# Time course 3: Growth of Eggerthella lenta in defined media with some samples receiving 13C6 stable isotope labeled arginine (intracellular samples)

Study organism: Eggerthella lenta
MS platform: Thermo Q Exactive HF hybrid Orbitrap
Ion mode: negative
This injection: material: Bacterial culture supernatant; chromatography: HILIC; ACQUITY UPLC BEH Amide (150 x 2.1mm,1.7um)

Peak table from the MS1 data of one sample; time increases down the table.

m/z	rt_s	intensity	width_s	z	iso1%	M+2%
241.8310	154	9.8e3	17	-	-	-
143.0543	154	9.5e3	26	-	-	-
342.8535	154	8.8e3	13	-	-	-
235.9942	154	8.7e3	10	-	-	-
215.0101	154	8.5e3	21	-	-	-
164.0354	154	8.3e3	11	-	-	-
156.0304	154	8.1e3	6	-	-	-
158.0461	154	8.0e3	6	-	-	-
132.8972	155	2.5e4	11	-	-	-
113.0244	155	8.6e3	13	-	-	-
372.8085	155	7.8e3	8	-	-	-
104.0354	156	4.8e4	270	-	-	-
214.9358	156	1.2e4	4	-	-	-
194.9058	156	1.1e4	6	-	-	-
209.8340	156	9.0e3	8	-	-	-
171.0663	156	8.4e3	14	-	-	-
365.8494	156	7.5e3	4	-	-	-
112.0041	156	7.3e3	7	-	-	-
253.8271	157	7.4e3	5	-	-	-
122.9756	157	1.1e4	14	-	-	-
185.0933	157	7.3e3	9	-	-	-
134.8946	158	3.3e4	13	-	-	-
251.0597	158	7.7e3	7	-	-	-
113.0085	159	2.3e4	7	-	-	-
132.0153	159	1.7e4	6	-	-	-
146.9077	159	1.6e4	8	-	-	-
125.0356	159	8.4e3	12	-	-	-
61.9797	159	3.5e4	11	-	-	-
212.0206	159	2.0e4	5	-	-	-
230.9603	159	9.9e3	9	-	-	-
149.9132	159	8.5e3	10	-	-	-
140.9861	160	6.0e4	9	-	-	-
146.9419	160	1.2e4	5	-	-	-
161.9137	160	1.2e4	21	-	-	-
343.8202	160	1.0e4	10	-	-	-
121.0044	160	9.9e3	19	-	-	-
320.8648	160	9.3e3	13	-	-	-
143.9389	160	9.2e3	5	-	-	-
165.0750	160	9.0e3	27	-	-	-
216.8709	160	8.3e3	9	-	-	-
134.0142	161	4.2e4	5	-	-	-
113.0071	161	2.6e4	15	-	-	-
82.9721	161	7.8e3	8	-	-	-
61.9969	162	3.5e4	17	-	-	-
190.9750	162	2.3e4	16	-	-	-
214.8204	162	9.8e3	6	-	-	-
195.8946	162	8.7e3	7	-	-	-
132.8400	163	2.7e4	39	-	-	-
112.9811	163	1.4e4	11	-	-	-
102.9335	163	1.1e4	7	-	-	-
168.9896	163	9.4e3	22	-	-	-
103.9493	163	8.8e3	10	-	-	-
89.9411	163	8.2e3	4	-	-	-
173.0820	163	7.8e3	5	-	-	-
128.0381	163	7.5e3	5	-	-	-
255.9028	163	9.8e3	6	-	-	-
385.8463	164	7.8e3	9	-	-	-
124.9818	165	8.7e3	20	-	-	-
143.0350	165	7.3e3	10	-	-	-
277.1845	165	9.6e3	29	-	-	-
164.9840	165	9.6e3	8	-	-	-
198.8507	165	7.9e3	11	-	-	-
61.0102	166	6.0e4	23	-	-	-
202.9981	166	2.9e4	23	-	-	-
177.0191	166	1.9e4	14	-	-	-
164.0354	166	1.2e4	16	-	-	-
136.0140	166	8.9e3	13	-	-	-
133.9918	166	8.4e3	7	-	-	-
328.8300	166	8.3e3	10	-	-	-
159.8695	166	7.6e3	8	-	-	-
193.9323	166	6.8e3	7	-	-	-
238.9126	167	2.1e4	22	-	-	-
159.0086	167	1.9e4	16	-	-	-
184.9932	167	1.2e4	23	-	-	-
143.9521	167	9.6e3	3	-	-	-
119.9075	167	8.3e3	3	-	-	-
247.0052	168	1.7e4	20	-	-	-
161.0071	168	1.6e4	13	-	-	-
249.0213	168	1.2e4	12	-	-	-
115.0149	168	1.1e4	23	-	-	-
194.9058	168	1.0e4	23	-	-	-
74.0248	168	8.8e3	17	-	-	-
116.0125	168	8.5e3	23	-	-	-
128.0161	168	8.4e3	10	-	-	-
271.9214	168	7.0e3	4	-	-	-
88.0089	168	5.6e4	27	-	-	-
160.9356	168	4.4e4	30	-	-	-
151.0227	168	2.7e4	16	-	-	-
190.8785	168	2.4e4	23	-	-	-
117.0000	168	1.5e4	12	-	-	-
60.0138	168	1.3e4	21	-	-	-
210.0595	168	1.2e4	29	-	-	-
131.0136	168	1.0e4	18	-	-	-
187.8937	168	1.0e4	7	-	-	-
150.0234	168	9.6e3	18	-	-	-
299.8293	168	8.3e3	6	-	-	-
132.0158	169	6.6e4	16	-	-	-
140.9861	169	4.5e4	8	-	-	-
203.0215	169	3.2e4	13	-	-	-
107.0129	169	3.0e4	26	-	-	-
